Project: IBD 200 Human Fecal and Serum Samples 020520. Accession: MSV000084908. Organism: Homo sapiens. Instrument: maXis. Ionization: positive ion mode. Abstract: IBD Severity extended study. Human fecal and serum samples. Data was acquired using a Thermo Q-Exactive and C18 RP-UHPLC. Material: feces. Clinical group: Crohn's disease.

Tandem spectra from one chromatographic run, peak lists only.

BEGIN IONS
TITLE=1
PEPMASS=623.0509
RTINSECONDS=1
540.0062 100
477.9891 31
558.0168 31
393.9710 17
475.9935 16
455.9893 15
415.9723 13
413.9769 9
541.0104 9
331.9537 7
351.9596 7
289.9410 5
END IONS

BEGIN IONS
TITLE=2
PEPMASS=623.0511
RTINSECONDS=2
540.0060 100
477.9897 41
558.0172 32
475.9936 19
393.9700 18
455.9867 17
415.9723 14
541.0074 12
413.9771 10
331.9526 7
351.9601 5
457.9834 5
395.9649 5
END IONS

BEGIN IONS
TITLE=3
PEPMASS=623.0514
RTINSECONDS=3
540.0067 100
558.0172 33
477.9898 31
475.9936 19
455.9877 17
393.9701 17
541.0085 13
415.9730 13
413.9758 11
331.9541 9
289.9422 6
351.9604 6
457.9852 6
559.0217 4
395.9689 4
END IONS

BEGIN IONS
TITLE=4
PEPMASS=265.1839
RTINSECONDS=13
86.0958 100
84.0805 72
212.1280 44
168.1009 37
98.0963 26
164.1058 19
230.1383 18
170.1168 16
124.0750 12
194.1166 11
98.9761 9
96.0808 8
81.0339 7
69.0705 7
140.1063 7
85.0844 7
128.1078 7
83.0481 6
85.0277 6
122.0694 5
126.0898 5
87.0998 5
181.1347 5
108.9613 5
111.0434 4
END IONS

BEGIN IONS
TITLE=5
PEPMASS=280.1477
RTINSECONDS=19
216.1229 100
84.0808 83
198.1121 41
87.0314 32
112.0385 30
112.0753 28
114.0912 28
97.0283 28
262.1281 26
244.1188 25
142.0846 24
72.0801 24
154.0862 21
101.0589 21
130.0864 19
102.0908 17
150.0895 17
156.1016 16
96.0799 15
143.0575 15
127.0384 14
82.0648 14
124.0751 13
69.0344 13
180.1014 13
196.0978 12
138.0559 11
126.0917 11
END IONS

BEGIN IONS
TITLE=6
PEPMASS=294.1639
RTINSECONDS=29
230.1381 100
212.1276 29
98.0959 28
128.1066 21
161.0688 21
86.0961 20
87.0320 16
258.1333 15
112.0388 14
170.1165 12
143.0583 9
168.1015 9
116.1063 9
276.1427 9
132.1012 8
96.0443 7
100.0392 7
88.0377 7
231.1413 6
144.0998 6
140.1073 6
127.0385 6
97.0286 5
69.0688 5
164.1055 5
194.1150 5
210.1122 5
85.0278 5
END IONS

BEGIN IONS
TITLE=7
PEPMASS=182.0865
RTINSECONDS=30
91.0539 100
107.0488 29
95.0488 28
77.0385 25
119.0485 18
105.0445 10
136.0748 8
123.0442 8
65.0384 7
92.0572 6
118.0641 4
117.0564 3
94.0413 2
79.0541 2
109.0647 2
120.0539 2
103.0541 2
END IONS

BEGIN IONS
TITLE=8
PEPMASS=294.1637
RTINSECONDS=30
230.1380 100
212.1280 29
87.0313 27
128.1065 27
86.0965 25
161.0680 24
258.1325 17
98.0962 16
88.0393 14
170.1172 13
112.0398 12
143.0570 11
127.0380 9
114.0546 8
97.0270 8
132.1002 8
85.0288 7
168.1007 7
231.1412 7
164.1072 7
69.0334 6
116.1076 6
96.0427 6
213.1295 6
100.0381 5
69.0697 5
138.0557 5
126.0553 5
END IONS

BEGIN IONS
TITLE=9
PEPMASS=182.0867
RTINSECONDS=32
91.0539 100
95.0487 26
107.0487 25
77.0384 22
119.0485 19
105.0444 11
136.0751 10
65.0386 9
123.0436 9
92.0569 6
103.0537 2
108.0523 2
117.0569 2
120.0540 2
109.0639 2
END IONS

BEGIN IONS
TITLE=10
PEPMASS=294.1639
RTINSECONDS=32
230.1382 100
212.1277 34
86.0957 28
161.0668 26
128.1064 25
88.0384 23
112.0395 21
258.1347 18
98.0964 18
87.0313 16
276.1432 12
97.0280 12
127.0381 11
170.1172 10
140.1075 10
85.0291 10
164.1053 10
143.0563 10
168.1020 9
114.0545 7
132.1010 7
126.0547 6
99.0437 6
231.1442 6
194.1156 6
116.1066 6
138.0537 5
84.0443 5
END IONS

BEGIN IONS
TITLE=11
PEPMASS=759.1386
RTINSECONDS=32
622.0292 100
121.0642 34
138.0909 23
623.0305 15
122.0673 4
139.0936 2
END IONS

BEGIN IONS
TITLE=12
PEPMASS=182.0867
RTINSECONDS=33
91.0540 100
107.0486 28
95.0491 25
77.0383 22
119.0490 15
105.0440 11
123.0442 7
65.0387 7
136.0751 7
92.0578 6
118.0637 4
94.0410 3
103.0542 2
117.0568 2
END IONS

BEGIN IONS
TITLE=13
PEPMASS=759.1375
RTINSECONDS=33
622.0294 100
121.0642 36
623.0330 17
138.0909 16
122.0684 3
624.0304 2
END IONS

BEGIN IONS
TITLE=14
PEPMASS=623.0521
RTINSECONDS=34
540.0066 100
477.9889 39
558.0169 37
475.9937 23
455.9875 20
393.9714 18
415.9738 12
541.0089 12
413.9772 12
331.9531 8
351.9592 8
353.9558 6
457.9829 5
478.9890 4
289.9432 4
269.9385 4
END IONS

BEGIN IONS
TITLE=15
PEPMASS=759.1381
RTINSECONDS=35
622.0286 100
121.0645 34
138.0915 25
623.0333 17
122.0662 5
624.0416 3
139.0937 2
END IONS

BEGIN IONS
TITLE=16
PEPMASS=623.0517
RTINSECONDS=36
540.0062 100
558.0168 34
477.9880 34
475.9942 19
393.9693 17
455.9862 16
541.0057 12
413.9777 11
415.9721 10
331.9542 8
351.9608 7
457.9823 6
125.9906 5
353.9549 4
269.9365 4
478.9834 4
END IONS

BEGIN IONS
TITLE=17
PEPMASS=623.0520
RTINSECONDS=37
540.0070 100
477.9901 37
558.0170 36
475.9944 21
393.9705 21
455.9877 19
415.9728 13
541.0086 10
413.9763 10
331.9537 10
351.9607 8
457.9817 5
125.9899 5
478.9894 4
END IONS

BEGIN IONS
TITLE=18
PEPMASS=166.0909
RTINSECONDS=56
103.0542 100
120.0802 56
77.0383 41
105.0446 24
91.0538 22
93.0685 10
104.0566 9
79.0539 8
95.0473 6
102.0446 6
119.0718 5
118.0645 2
END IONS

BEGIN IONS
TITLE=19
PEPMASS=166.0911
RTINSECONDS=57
103.0538 100
77.0383 46
120.0805 35
91.0540 23
105.0443 20
79.0539 8
104.0572 7
95.0486 6
102.0460 5
93.0693 4
119.0719 4
118.0646 3
78.0416 3
121.0838 3
END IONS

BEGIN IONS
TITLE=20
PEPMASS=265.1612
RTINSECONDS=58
120.0804 100
103.0537 15
100.0755 11
166.0854 9
121.0832 6
107.0485 3
END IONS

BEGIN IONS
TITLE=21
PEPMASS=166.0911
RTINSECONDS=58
103.0538 100
77.0384 44
120.0802 37
91.0539 23
105.0444 21
79.0538 7
95.0487 7
104.0568 7
102.0462 6
93.0690 5
118.0644 4
119.0716 3
78.0421 2
121.0835 2
END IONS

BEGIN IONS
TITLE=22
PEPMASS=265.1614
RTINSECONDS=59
120.0803 100
103.0538 16
100.0753 12
121.0839 8
166.0849 6
107.0496 3
93.0705 3
131.0477 2
END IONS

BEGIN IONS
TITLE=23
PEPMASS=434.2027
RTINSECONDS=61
169.0972 100
201.0700 80
127.0863 72
323.1564 46
159.0589 43
72.0810 38
112.0396 25
240.1723 23
215.0836 22
304.1127 21
112.1109 20
272.1415 20
392.1808 19
173.0413 18
235.0574 17
110.0956 17
246.1271 17
128.0876 15
230.1326 14
202.0731 13
170.0989 13
267.1833 13
155.1167 12
239.1848 12
393.1814 12
168.1125 11
417.1649 11
375.1544 11
END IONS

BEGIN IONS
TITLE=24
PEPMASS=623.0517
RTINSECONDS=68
540.0057 100
477.9890 32
558.0173 31
475.9934 20
455.9879 16
393.9711 14
415.9713 13
541.0071 11
413.9757 10
331.9543 6
457.9872 5
478.9918 4
END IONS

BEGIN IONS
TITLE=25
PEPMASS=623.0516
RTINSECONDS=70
540.0061 100
477.9902 37
558.0179 28
475.9937 19
455.9865 18
393.9694 16
415.9733 14
541.0096 13
413.9774 12
331.9537 8
457.9842 7
351.9579 6
289.9447 5
END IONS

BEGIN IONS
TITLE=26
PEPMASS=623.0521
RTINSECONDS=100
540.0066 100
477.9904 46
558.0159 35
393.9702 24
455.9879 22
475.9929 21
413.9784 13
415.9758 12
331.9535 11
541.0103 11
457.9831 7
351.9602 6
478.9938 6
289.9400 5
416.9645 5
125.9909 5
END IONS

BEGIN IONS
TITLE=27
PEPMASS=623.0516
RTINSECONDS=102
540.0059 100
477.9885 37
558.0178 34
475.9930 19
455.9891 16
393.9705 16
415.9728 13
413.9764 13
541.0102 8
331.9546 8
457.9821 7
395.9684 5
289.9453 5
269.9369 4
351.9598 4
END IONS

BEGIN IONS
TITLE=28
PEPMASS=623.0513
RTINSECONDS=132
540.0063 100
558.0165 39
477.9891 35
475.9941 25
393.9706 20
455.9892 18
415.9735 15
413.9778 10
541.0087 9
289.9439 7
331.9546 7
351.9619 6
457.9840 5
311.9496 4
END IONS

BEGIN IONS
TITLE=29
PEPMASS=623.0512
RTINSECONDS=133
540.0065 100
558.0165 38
477.9885 32
455.9869 23
475.9942 21
393.9713 16
415.9741 11
541.0093 11
413.9752 11
331.9520 7
353.9535 6
457.9828 6
351.9614 5
END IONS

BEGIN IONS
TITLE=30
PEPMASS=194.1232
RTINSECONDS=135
107.0483 100
135.0426 27
105.0440 13
77.0378 5
160.0904 5
END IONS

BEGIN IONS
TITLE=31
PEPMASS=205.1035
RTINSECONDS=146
118.0647 100
115.0537 68
143.0723 56
117.0579 40
146.0585 40
91.0545 32
130.0640 28
142.0655 28
132.0799 20
144.0793 19
116.0589 14
159.0891 11
119.0701 8
131.0716 7
155.0598 5
92.0573 5
128.0487 4
103.0551 4
170.0589 4
140.0496 3
188.0713 3
END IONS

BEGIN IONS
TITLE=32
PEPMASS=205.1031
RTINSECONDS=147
118.0645 100
143.0720 55
115.0537 49
117.0576 43
91.0541 29
130.0646 28
142.0642 28
146.0593 25
144.0794 22
132.0802 19
116.0589 10
170.0593 8
119.0677 5
159.0904 4
103.0543 4
131.0702 4
155.0594 3
127.0527 3
128.0533 2
END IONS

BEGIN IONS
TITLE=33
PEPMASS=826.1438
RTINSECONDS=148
622.0283 100
188.0713 33
205.0963 31
623.0281 15
189.0766 5
159.0887 3
624.0377 2
206.0977 2
END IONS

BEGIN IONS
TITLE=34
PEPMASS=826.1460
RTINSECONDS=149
622.0275 100
188.0700 31
623.0369 26
205.0972 25
644.0055 6
209.0751 6
189.0720 5
206.0986 4
631.1035 2
END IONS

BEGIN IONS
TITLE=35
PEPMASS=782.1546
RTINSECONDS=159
144.0800 100
161.1061 38
622.0253 23
145.0846 12
623.0381 6
182.0781 3
162.1089 3
117.0559 3
143.0735 3
326.1243 2
END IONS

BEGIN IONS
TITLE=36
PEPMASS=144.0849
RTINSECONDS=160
115.0541 100
117.0580 60
89.0377 31
91.0534 29
90.0462 27
116.0590 18
128.0484 16
142.0647 16
127.0537 13
118.0661 7
65.0391 6
102.0472 6
77.0391 5
126.0479 4
92.0560 4
129.0573 4
141.0606 3
140.0581 3
60.0023 2
101.0405 2
END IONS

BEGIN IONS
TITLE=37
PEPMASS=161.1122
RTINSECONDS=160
143.0722 100
115.0534 92
144.0797 69
117.0580 48
142.0651 31
91.0538 28
116.0593 23
127.0542 15
155.0610 14
89.0372 13
128.0495 11
90.0470 9
105.0455 7
118.0647 6
77.0373 5
103.0531 5
129.0555 4
102.0476 4
145.0637 3
130.0634 2
72.9358 2
145.0847 2
93.0599 2
117.0144 2
156.0657 2
END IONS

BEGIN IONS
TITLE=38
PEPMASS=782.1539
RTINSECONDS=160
144.0801 100
161.1076 36
622.0276 24
145.0844 13
623.0259 4
143.0716 3
END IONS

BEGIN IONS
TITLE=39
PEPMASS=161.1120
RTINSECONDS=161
143.0722 100
115.0541 71
117.0565 63
144.0797 63
91.0535 28
142.0663 17
127.0536 15
116.0612 14
155.0605 14
89.0379 14
90.0460 11
118.0702 10
128.0599 10
145.0835 8
126.0459 6
105.0660 4
92.0580 4
END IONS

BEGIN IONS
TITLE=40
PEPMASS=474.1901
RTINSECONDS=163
327.1193 100
345.1302 50
328.1220 15
284.1163 11
346.1310 10
259.1199 8
132.0457 7
302.1198 6
242.0879 5
END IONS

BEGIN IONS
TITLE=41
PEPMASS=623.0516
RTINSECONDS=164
540.0065 100
477.9890 38
558.0176 31
475.9926 24
393.9695 18
455.9884 16
413.9762 12
415.9708 11
541.0087 10
351.9611 8
331.9528 7
457.9851 5
395.9652 5
478.9846 5
289.9443 4
353.9551 4
269.9370 4
END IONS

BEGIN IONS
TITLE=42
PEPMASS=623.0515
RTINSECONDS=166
540.0065 100
477.9886 39
558.0156 35
475.9936 22
455.9862 17
393.9719 17
541.0064 14
415.9745 13
413.9763 11
289.9436 8
331.9541 7
457.9844 7
351.9587 6
353.9587 6
478.9931 5
END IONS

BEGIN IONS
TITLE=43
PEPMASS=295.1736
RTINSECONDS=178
136.0750 100
91.0538 45
119.0484 18
144.0810 10
110.0698 7
120.0517 7
108.0553 6
118.0663 6
103.0536 6
162.0425 6
161.0865 5
132.0804 5
84.0802 5
137.0749 5
177.0694 5
121.0653 5
123.0840 5
109.0641 5
110.9741 5
END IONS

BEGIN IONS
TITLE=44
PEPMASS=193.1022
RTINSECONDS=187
147.0908 100
132.0680 45
133.0732 23
145.0764 18
148.0973 16
107.0490 15
121.0751 13
77.0390 12
122.0795 8
130.0641 8
136.0481 7
104.0468 6
134.0626 6
108.0836 6
135.0529 6
106.0656 5
END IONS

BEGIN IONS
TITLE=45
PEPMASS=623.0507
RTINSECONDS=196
540.0061 100
477.9893 37
558.0170 32
475.9937 24
415.9712 16
393.9715 16
455.9887 15
413.9751 12
541.0056 11
331.9552 9
289.9428 6
457.9830 6
559.0163 6
351.9594 5
END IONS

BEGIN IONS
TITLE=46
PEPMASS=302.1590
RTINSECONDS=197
159.0914 100
132.0796 38
142.0649 29
114.0539 14
170.0615 12
130.0635 9
160.1014 7
70.0642 7
105.0693 6
84.9594 5
END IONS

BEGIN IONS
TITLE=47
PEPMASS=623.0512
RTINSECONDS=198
540.0066 100
477.9897 35
558.0166 29
475.9944 19
393.9709 17
455.9859 17
415.9731 12
541.0089 11
331.9546 10
413.9767 10
351.9583 6
353.9555 6
457.9849 6
289.9461 5
373.9659 5
478.9867 5
559.0223 5
END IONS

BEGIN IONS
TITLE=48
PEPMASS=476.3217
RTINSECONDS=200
89.0599 100
221.1282 32
70.0685 29
139.0033 29
231.0536 29
133.0861 28
135.0925 27
END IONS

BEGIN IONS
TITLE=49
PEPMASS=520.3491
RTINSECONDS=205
133.0857 100
89.0585 57
177.1127 40
309.0745 22
503.3050 22
301.1543 20
325.1873 18
163.0443 17
357.1708 17
104.0505 17
174.0931 16
194.0887 16
287.1441 16
END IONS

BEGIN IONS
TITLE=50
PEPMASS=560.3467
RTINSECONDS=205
133.0857 100
89.0606 82
177.1140 79
155.0694 47
87.0453 46
136.0746 34
307.1486 32
558.2387 31
99.0430 30
315.1685 29
278.1012 29
END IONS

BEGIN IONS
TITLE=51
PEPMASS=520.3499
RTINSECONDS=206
133.0849 100
89.0593 56
70.0648 25
343.1642 21
278.0872 18
END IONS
